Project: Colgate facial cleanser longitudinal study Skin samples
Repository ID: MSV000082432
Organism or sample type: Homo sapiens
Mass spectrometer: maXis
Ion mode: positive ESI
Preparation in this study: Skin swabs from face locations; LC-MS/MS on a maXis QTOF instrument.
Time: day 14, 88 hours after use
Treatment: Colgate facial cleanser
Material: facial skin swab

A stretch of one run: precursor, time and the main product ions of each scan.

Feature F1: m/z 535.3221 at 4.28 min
mz,intensity
179.108,26
184.076,28
309.169,47
310.167,30
361.242,46
421.255,33
467.316,28
533.271,68
533.323,36
535.323,100

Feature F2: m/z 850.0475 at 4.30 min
mz,intensity
207.065,6
257.946,7
287.951,6
357.126,6
417.151,6
543.965,8
675.992,12
807.998,100
808.989,10
850.047,25

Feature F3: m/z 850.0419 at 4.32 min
mz,intensity
175.980,10
319.932,9
471.960,8
543.963,13
563.963,15
675.974,14
808.001,100
809.008,22
831.450,8
850.038,31

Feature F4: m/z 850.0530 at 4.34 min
mz,intensity
97.066,8
191.068,9
236.142,8
319.937,8
543.959,9
675.988,18
808.002,100
808.998,9
809.060,8
850.042,59

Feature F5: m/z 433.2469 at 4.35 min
mz,intensity
189.107,14
227.126,38
228.135,20
230.136,12
245.136,75
397.222,39
398.229,19
415.228,100
416.237,21
433.250,52

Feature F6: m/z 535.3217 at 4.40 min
mz,intensity
95.052,17
97.062,16
161.137,24
292.126,20
312.104,16
397.204,22
421.238,17
532.342,15
533.312,38
535.316,100

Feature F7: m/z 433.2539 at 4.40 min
mz,intensity
118.051,21
177.060,23
201.054,17
214.153,28
289.138,27
393.291,23
396.233,18
416.173,18
431.250,25
433.257,100

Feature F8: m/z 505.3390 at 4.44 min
mz,intensity
102.070,27
125.096,27
135.084,25
167.067,28
191.071,27
215.132,41
351.176,32
487.263,27
488.298,29
503.296,100

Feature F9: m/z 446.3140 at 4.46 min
mz,intensity
110.074,42
156.074,100
157.079,19
167.015,15
213.123,16
270.178,19
271.157,13
278.213,17
298.240,14
409.258,24

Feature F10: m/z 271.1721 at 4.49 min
mz,intensity
85.096,17
91.056,17
107.083,13
177.163,15
197.080,15
229.220,30
236.214,19
247.225,22
253.181,13
271.176,100

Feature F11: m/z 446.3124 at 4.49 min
mz,intensity
83.049,20
139.055,33
156.076,100
165.135,20
183.102,27
235.169,18
239.135,22
429.183,17
429.229,20
430.243,20

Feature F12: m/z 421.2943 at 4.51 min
mz,intensity
167.077,9
205.045,11
229.132,10
235.124,10
263.177,9
306.167,8
336.157,10
419.233,15
419.271,25
421.294,100

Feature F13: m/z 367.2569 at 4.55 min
mz,intensity
169.074,8
173.098,7
174.098,7
235.139,8
309.247,11
348.256,12
365.134,8
365.193,9
365.226,13
367.260,100

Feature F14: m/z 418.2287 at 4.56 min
mz,intensity
123.119,22
151.115,31
189.087,20
230.147,20
311.192,32
359.219,25
372.233,34
373.225,35
403.295,26
418.233,100

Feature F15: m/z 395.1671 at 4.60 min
mz,intensity
133.106,6
135.083,5
173.129,5
189.165,6
209.115,5
212.079,8
227.171,9
257.096,5
335.092,6
395.163,100

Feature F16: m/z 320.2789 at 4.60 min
mz,intensity
143.104,10
153.094,9
267.121,6
267.199,8
285.265,10
302.265,44
303.288,8
304.281,9
318.293,9
320.276,100

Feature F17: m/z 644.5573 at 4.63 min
mz,intensity
240.232,100
241.238,13
343.294,47
344.301,11

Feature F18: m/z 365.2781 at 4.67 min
mz,intensity
109.104,19
123.085,24
135.118,26
170.976,18
223.184,21
249.109,17
313.107,18
334.181,29
363.231,21
365.273,100

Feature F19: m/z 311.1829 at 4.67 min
mz,intensity
127.073,8
131.114,7
197.133,9
203.057,7
247.215,8
253.137,7
275.201,9
293.222,15
294.211,8
311.182,100

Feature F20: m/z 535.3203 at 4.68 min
mz,intensity
155.110,14
184.072,24
219.103,21
249.105,15
305.136,16
419.231,15
517.312,15
519.340,14
533.315,39
535.322,100

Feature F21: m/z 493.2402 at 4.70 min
mz,intensity
97.064,7
121.102,6
189.114,7
249.109,31
295.184,9
317.172,7
317.197,7
478.281,6
491.260,10
493.240,100

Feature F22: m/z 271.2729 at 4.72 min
mz,intensity
90.050,12
91.052,17
181.163,13
235.206,14
240.234,100
241.238,26
245.060,16
254.208,18
254.247,23
259.088,15

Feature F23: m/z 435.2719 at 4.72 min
mz,intensity
105.072,14
133.105,10
139.049,10
151.083,10
269.106,20
283.098,11
408.132,9
417.223,12
433.267,19
435.271,100

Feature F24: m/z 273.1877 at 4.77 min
mz,intensity
105.055,14
107.082,8
125.097,9
240.226,6
246.195,6
256.266,25
257.212,6
257.247,6
271.163,7
273.187,100

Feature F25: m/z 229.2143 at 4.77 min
mz,intensity
89.060,93
122.101,42
150.137,89
152.077,96
187.949,66
193.124,61
211.132,100

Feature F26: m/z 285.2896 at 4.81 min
mz,intensity
93.070,3
109.103,3
177.962,3
240.234,73
241.242,16
242.239,2
243.229,4
244.248,3
249.179,3
285.293,100

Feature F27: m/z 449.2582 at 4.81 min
mz,intensity
156.068,12
220.074,12
250.121,13
266.177,9
281.167,9
307.159,13
376.419,10
413.245,13
431.263,15
449.259,100

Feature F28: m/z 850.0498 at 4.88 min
mz,intensity
214.218,7
299.930,9
319.943,8
359.950,8
543.958,10
655.998,7
675.989,21
807.998,100
809.007,22
850.049,33

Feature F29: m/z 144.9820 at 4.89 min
mz,intensity
102.055,13
121.967,100
123.938,3
131.960,16
144.981,55

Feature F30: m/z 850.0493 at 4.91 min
mz,intensity
280.256,17
289.960,9
316.280,69
317.281,9
381.065,9
543.974,13
563.976,12
675.992,15
808.001,100
808.999,28

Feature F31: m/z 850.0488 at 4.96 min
mz,intensity
193.088,8
394.148,6
491.285,7
543.970,7
675.989,11
807.999,100
809.000,16
819.975,7
848.478,6
850.043,39

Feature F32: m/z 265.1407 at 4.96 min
mz,intensity
105.073,25
109.101,29
187.144,25
229.196,7
243.078,26
249.149,21
262.752,15
263.203,10
265.140,100

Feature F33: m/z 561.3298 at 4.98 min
mz,intensity
93.051,27
97.106,32
125.102,27
241.171,26
373.224,37
525.302,43
543.312,31
543.352,25
559.311,42
561.334,100

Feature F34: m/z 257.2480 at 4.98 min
mz,intensity
90.095,81
101.059,81
155.067,61
171.137,82
181.120,77
185.162,70
193.126,90
228.129,100

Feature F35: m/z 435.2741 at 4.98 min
mz,intensity
143.063,11
159.115,11
237.108,14
261.107,11
283.099,12
297.110,12
327.202,13
376.225,11
433.257,38
435.270,100

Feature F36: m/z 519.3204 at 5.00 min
mz,intensity
121.028,15
162.060,23
292.202,16
403.252,31
461.294,17
475.247,16
517.278,21
517.313,23
517.341,14
519.319,100

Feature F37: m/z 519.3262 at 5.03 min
mz,intensity
96.089,35
208.139,25
233.112,27
243.132,37
251.121,24
287.131,22
298.149,23
343.174,24
393.225,22
517.312,100

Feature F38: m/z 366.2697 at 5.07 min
mz,intensity
110.072,30
156.075,58
157.078,10
170.077,6
194.193,5
211.101,5
325.142,6
348.250,14
364.177,6
366.274,100

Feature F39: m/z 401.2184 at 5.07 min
mz,intensity
111.043,43
127.112,20
147.067,37
149.094,18
201.115,85
202.115,22
212.100,19
265.184,19
325.161,19
401.221,100

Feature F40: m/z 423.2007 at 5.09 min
mz,intensity
189.166,10
251.135,10
276.168,10
305.171,13
371.250,10
381.132,11
405.262,10
421.220,13
421.292,12
423.204,100

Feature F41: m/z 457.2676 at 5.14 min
mz,intensity
139.050,6
140.053,5
159.119,5
191.106,5
221.097,7
338.191,6
371.192,5
389.201,6
397.924,5
457.268,100

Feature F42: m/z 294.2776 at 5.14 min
mz,intensity
93.071,100
161.137,79
163.112,45
235.137,35
241.197,32
265.261,31
274.254,51
275.213,44
276.273,68
277.222,84

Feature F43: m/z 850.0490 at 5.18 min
mz,intensity
299.929,4
451.944,5
471.972,4
543.945,4
583.972,4
675.982,9
808.000,100
808.994,10
809.018,10
850.047,55

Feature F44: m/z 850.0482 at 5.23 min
mz,intensity
415.211,10
432.242,5
437.192,16
451.947,4
543.962,7
563.974,5
675.992,11
808.000,100
809.004,24
850.046,30

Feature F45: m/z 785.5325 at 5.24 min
mz,intensity
268.264,100
269.266,13
288.250,2
371.327,70
372.330,16

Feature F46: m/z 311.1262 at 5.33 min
mz,intensity
91.057,23
133.104,22
153.097,23
177.133,21
195.100,20
195.170,22
275.201,36
293.211,21
309.191,22
311.126,100

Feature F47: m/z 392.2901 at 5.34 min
mz,intensity
95.056,9
110.070,24
113.135,9
149.029,15
156.074,46
157.079,17
255.002,12
303.200,9
333.091,10
392.294,100

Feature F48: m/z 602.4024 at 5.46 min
mz,intensity
181.117,9
240.266,9
252.270,8
270.278,22
288.290,100
289.292,41
335.187,20
337.105,21
344.315,17
600.389,10

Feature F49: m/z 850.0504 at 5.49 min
mz,intensity
205.098,7
228.903,6
266.931,7
299.946,8
319.938,6
543.948,9
583.964,6
808.001,100
809.004,17
850.048,61

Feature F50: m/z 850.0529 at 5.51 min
mz,intensity
163.110,6
232.946,6
335.152,7
338.164,5
411.945,8
675.975,13
808.000,100
809.018,20
847.462,6
850.046,52

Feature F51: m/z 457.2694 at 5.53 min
mz,intensity
99.048,19
99.078,12
185.131,12
240.102,13
241.112,13
351.309,12
355.304,13
439.257,39
441.227,13
457.264,100

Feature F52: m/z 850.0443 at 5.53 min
mz,intensity
175.138,5
175.988,6
227.929,7
248.925,6
359.947,8
471.962,5
676.006,12
808.003,100
809.010,23
850.050,34

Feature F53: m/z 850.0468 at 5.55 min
mz,intensity
184.070,7
431.244,5
444.244,5
463.179,7
645.340,8
675.980,21
695.984,6
807.996,100
809.007,28
850.044,32

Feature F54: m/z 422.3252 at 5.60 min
mz,intensity
112.038,26
135.114,23
161.093,24
209.155,20
211.112,31
327.246,53
363.331,20
376.313,18
420.274,24
422.331,100

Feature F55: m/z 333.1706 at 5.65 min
mz,intensity
131.080,12
177.087,11
215.136,13
247.094,12
253.124,15
253.212,100
254.215,41
314.302,19
315.239,21
316.209,11

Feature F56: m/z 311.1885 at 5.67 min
mz,intensity
85.102,22
173.096,8
189.113,10
190.113,10
236.060,8
275.203,10
279.238,10
293.209,100
294.213,14
295.225,9

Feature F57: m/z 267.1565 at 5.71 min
mz,intensity
131.046,7
134.094,6
136.117,6
141.054,7
207.062,7
221.115,6
231.167,5
233.189,10
251.204,20
267.156,100

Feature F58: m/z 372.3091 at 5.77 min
mz,intensity
85.028,13
95.087,14
129.056,11
207.991,9
254.248,16
255.243,9
268.254,12
275.251,13
369.177,10
372.307,100

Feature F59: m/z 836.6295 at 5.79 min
mz,intensity
95.088,69
157.101,64
159.083,66
248.913,78
258.280,75
294.194,82
552.266,61
808.010,100
818.590,75
834.515,70

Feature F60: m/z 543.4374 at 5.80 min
mz,intensity
90.055,11
172.096,2
201.161,2
215.133,2
272.222,100
273.197,3
273.229,17
274.231,3
301.184,4
388.196,2

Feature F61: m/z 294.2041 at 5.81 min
mz,intensity
107.086,34
153.090,29
157.118,28
170.161,35
221.101,33
224.174,36
275.205,79
277.216,44
278.119,28
294.201,100

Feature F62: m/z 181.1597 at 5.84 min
mz,intensity
135.117,6
144.987,23
163.146,25
164.145,16
181.157,100

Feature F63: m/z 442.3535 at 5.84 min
mz,intensity
90.051,5
97.102,4
125.096,4
205.165,5
239.239,4
241.198,11
257.212,6
399.183,11
440.301,5
442.356,100

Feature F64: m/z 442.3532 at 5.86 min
mz,intensity
85.028,22
95.091,7
98.061,7
143.110,8
179.102,7
214.210,8
287.263,11
399.191,7
423.338,11
442.350,100

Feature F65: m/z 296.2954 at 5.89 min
mz,intensity
100.079,14
121.099,31
139.150,13
163.116,17
184.074,12
214.162,12
237.217,30
278.285,30
279.231,15
296.296,100

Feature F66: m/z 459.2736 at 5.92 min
mz,intensity
133.086,4
151.097,13
152.099,2
319.285,100
320.288,22
321.293,3
363.311,14
364.318,4
380.343,4
399.234,3

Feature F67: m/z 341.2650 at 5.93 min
mz,intensity
105.036,8
155.102,9
173.132,7
259.182,8
266.215,7
280.326,9
321.238,10
325.242,11
339.297,8
341.268,100

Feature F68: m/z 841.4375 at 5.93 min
mz,intensity
189.122,7
341.264,47
342.267,26
421.221,7
422.232,7
443.201,100
444.206,24
445.209,12
761.484,37
762.488,12

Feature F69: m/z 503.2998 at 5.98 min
mz,intensity
89.059,6
123.078,5
135.088,5
159.100,8
195.124,15
275.080,5
283.235,4
326.273,4
363.309,100
364.312,24

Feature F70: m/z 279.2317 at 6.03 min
mz,intensity
82.071,17
93.069,42
95.084,38
97.104,22
99.080,18
177.165,17
183.138,19
245.231,17
263.239,39
279.235,100

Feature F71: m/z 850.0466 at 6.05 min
mz,intensity
339.936,11
385.296,14
487.227,18
675.989,12
808.000,100
809.006,22
846.526,74
847.528,62
848.530,20
850.050,52

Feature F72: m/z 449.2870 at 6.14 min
mz,intensity
117.087,6
123.118,10
133.087,9
135.117,6
199.113,6
240.147,6
283.177,16
284.180,6
317.206,6
449.288,100

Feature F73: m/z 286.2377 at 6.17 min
mz,intensity
76.039,16
95.084,18
111.119,22
143.107,20
193.206,19
211.204,53
238.226,40
268.239,17
284.330,19
286.241,100

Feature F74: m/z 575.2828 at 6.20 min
mz,intensity
133.085,3
177.112,4
239.089,2
301.272,2
327.206,3
455.327,5
495.329,2
495.388,29
496.392,8
575.285,100

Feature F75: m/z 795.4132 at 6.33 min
mz,intensity
210.107,5
217.147,4
259.206,5
483.201,4
584.514,4
675.461,9
715.528,4
770.332,5
792.424,5
795.408,100

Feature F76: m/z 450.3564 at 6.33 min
mz,intensity
85.029,9
89.023,13
111.078,9
147.121,7
155.111,9
169.104,10
173.074,9
335.232,8
402.279,10
450.363,100

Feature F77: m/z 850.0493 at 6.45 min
mz,intensity
118.084,5
236.961,5
324.325,5
399.307,5
427.400,5
563.968,8
675.986,14
807.999,100
808.998,13
850.050,31

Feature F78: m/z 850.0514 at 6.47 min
mz,intensity
227.927,4
236.962,6
299.924,6
359.950,7
451.954,7
543.962,7
675.968,10
808.000,100
808.995,12
850.048,26

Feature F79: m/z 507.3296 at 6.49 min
mz,intensity
85.099,5
89.058,3
134.089,4
177.113,4
202.100,4
209.132,4
291.214,3
421.217,4
505.339,4
507.329,100

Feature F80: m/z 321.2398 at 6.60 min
mz,intensity
95.086,9
161.135,5
165.118,6
173.130,6
189.158,6
287.239,10
299.126,6
305.244,28
319.220,8
321.239,100

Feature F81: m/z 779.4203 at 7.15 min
mz,intensity
153.091,4
167.111,3
441.227,7
659.469,6
679.494,4
693.995,9
699.534,5
736.043,3
777.484,8
779.419,100

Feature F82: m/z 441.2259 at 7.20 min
mz,intensity
85.028,10
117.071,4
140.075,5
162.100,7
186.119,4
200.147,4
299.276,5
365.317,6
439.323,7
441.224,100

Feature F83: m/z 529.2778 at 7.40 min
mz,intensity
133.087,6
211.095,3
233.153,4
239.147,5
449.384,9
450.387,3
451.212,3
465.283,3
470.369,3
529.279,100

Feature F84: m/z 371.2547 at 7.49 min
mz,intensity
129.054,11
153.094,11
268.271,8
313.275,23
337.166,9
354.392,8
369.294,55
369.332,11
369.384,8
371.256,100

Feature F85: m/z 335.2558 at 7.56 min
mz,intensity
123.079,3
163.114,2
176.070,2
195.180,3
209.153,2
287.243,6
305.247,6
316.156,3
333.236,3
335.254,100

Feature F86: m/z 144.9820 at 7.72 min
mz,intensity
103.956,10
121.966,100
131.961,8
144.981,97

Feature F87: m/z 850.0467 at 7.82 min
mz,intensity
439.337,5
499.263,14
543.955,7
563.971,7
655.962,5
675.979,19
807.995,100
809.001,11
809.990,5
850.035,34

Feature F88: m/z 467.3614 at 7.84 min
mz,intensity
141.065,9
147.119,10
197.145,10
240.154,9
267.170,9
359.194,9
407.330,100
408.331,16
409.328,13
465.319,82

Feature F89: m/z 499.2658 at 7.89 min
mz,intensity
195.121,8
381.278,7
419.370,55
420.374,7
465.288,5
483.393,6
496.344,5
497.351,27
497.396,7
499.266,100

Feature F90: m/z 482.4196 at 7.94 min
mz,intensity
85.028,8
109.100,4
159.080,4
283.187,5
439.325,7
463.396,4
480.286,5
480.341,6
480.445,7
482.420,100

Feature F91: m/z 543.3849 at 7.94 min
mz,intensity
206.085,20
211.139,20
217.127,19
231.180,22
233.117,19
290.210,19
331.295,25
463.327,24
541.381,23
543.382,100

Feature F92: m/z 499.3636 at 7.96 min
mz,intensity
89.062,5
133.086,5
195.127,8
280.266,5
400.299,5
419.373,56
420.374,17
480.441,8
497.358,18
499.361,100

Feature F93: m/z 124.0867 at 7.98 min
mz,intensity
105.949,3
124.086,100

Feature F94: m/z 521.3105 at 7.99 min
mz,intensity
99.042,6
117.094,9
137.134,5
231.103,5
233.169,5
441.352,100
442.357,19
518.384,9
519.363,15
521.312,10

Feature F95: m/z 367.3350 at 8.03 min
mz,intensity
95.082,24
105.072,16
170.109,21
177.134,18
185.138,17
222.227,16
256.230,21
349.214,21
365.129,22
367.339,100

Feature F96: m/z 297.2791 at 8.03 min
mz,intensity
97.060,42
109.100,51
111.082,44
121.103,100
125.093,89
137.142,41
177.164,46
256.263,65
279.269,76
280.271,61

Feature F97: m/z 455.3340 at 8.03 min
mz,intensity
125.131,16
151.107,12
162.129,10
173.150,9
183.134,14
282.190,9
323.141,9
452.318,15
453.339,53
455.333,100

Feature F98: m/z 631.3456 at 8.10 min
mz,intensity
105.066,3
233.178,3
263.122,3
309.134,4
354.305,3
511.393,9
551.375,3
552.446,3
629.433,9
631.348,100

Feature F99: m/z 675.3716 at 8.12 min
mz,intensity
81.036,1
200.096,1
205.117,1
312.257,2
361.240,2
555.427,7
556.422,6
655.432,2
673.450,4
675.372,100

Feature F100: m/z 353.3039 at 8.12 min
mz,intensity
152.149,11
167.144,9
195.198,9
307.267,36
313.299,16
331.303,26
332.314,21
349.307,14
351.215,15
353.301,100

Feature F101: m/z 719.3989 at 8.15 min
mz,intensity
117.090,2
243.123,1
299.262,1
527.395,2
599.449,9
600.443,2
601.459,2
715.495,1
717.487,2
719.398,100

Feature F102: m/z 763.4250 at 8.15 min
mz,intensity
243.121,2
275.200,3
331.174,2
461.254,2
463.325,2
643.471,12
644.488,3
683.533,3
761.529,3
763.424,100

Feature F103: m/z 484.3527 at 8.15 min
mz,intensity
95.050,20
115.079,27
115.111,88
117.087,46
173.154,100
175.129,21
231.194,93
233.169,33
429.281,25
482.368,26

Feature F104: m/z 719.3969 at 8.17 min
mz,intensity
197.231,1
217.169,1
239.087,1
417.241,1
599.447,7
600.454,5
601.441,1
716.452,2
717.487,2
719.400,100

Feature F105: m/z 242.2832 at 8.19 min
mz,intensity
223.202,7
242.281,100

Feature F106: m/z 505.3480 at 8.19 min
mz,intensity
107.079,7
128.018,6
129.058,6
163.056,6
252.228,7
266.247,6
280.262,8
377.214,6
503.369,11
505.352,100

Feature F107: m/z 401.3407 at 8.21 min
mz,intensity
125.064,13
145.100,11
171.145,9
173.096,9
187.035,9
383.329,15
399.229,10
399.268,17
399.300,10
401.346,100

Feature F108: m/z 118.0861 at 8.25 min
mz,intensity
118.087,100
118.119,21

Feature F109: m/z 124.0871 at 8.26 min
mz,intensity
123.091,3
123.964,35
124.087,100

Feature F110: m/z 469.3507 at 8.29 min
mz,intensity
214.179,7
234.198,5
242.214,8
251.251,6
270.242,8
283.269,7
394.334,5
407.108,5
451.295,7
469.352,100

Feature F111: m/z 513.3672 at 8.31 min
mz,intensity
81.031,26
115.111,60
117.089,55
173.154,100
174.156,19
175.134,23
185.135,18
231.194,50
233.172,24
257.246,24

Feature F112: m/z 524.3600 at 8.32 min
mz,intensity
115.111,9
173.153,20
231.193,9
272.194,5
509.390,5
521.379,4
521.866,5
522.400,5
522.606,5
524.360,100

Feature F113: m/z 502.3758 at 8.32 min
mz,intensity
115.112,34
117.091,100
118.092,12
173.153,39
175.134,69
231.197,7
233.175,32
234.177,8
291.215,9
349.260,10

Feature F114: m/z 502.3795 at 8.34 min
mz,intensity
101.096,11
115.113,46
117.092,100
157.131,7
173.154,36
174.152,8
175.132,87
233.174,45
291.213,10
349.261,7

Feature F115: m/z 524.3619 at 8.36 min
mz,intensity
81.032,6
103.098,6
173.155,16
214.154,7
249.189,6
504.315,6
521.386,7
521.464,6
522.477,9
524.361,100

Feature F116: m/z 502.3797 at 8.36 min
mz,intensity
115.076,12
115.113,70
117.091,100
118.093,8
173.154,46
175.132,75
176.136,11
233.173,31
291.214,15
349.251,10

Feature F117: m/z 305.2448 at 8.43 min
mz,intensity
115.078,12
204.111,14
212.130,14
305.243,100

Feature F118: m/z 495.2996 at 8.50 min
mz,intensity
149.058,9
184.067,7
191.104,10
205.124,7
209.118,9
282.271,7
338.260,7
480.411,7
493.338,7
495.303,100
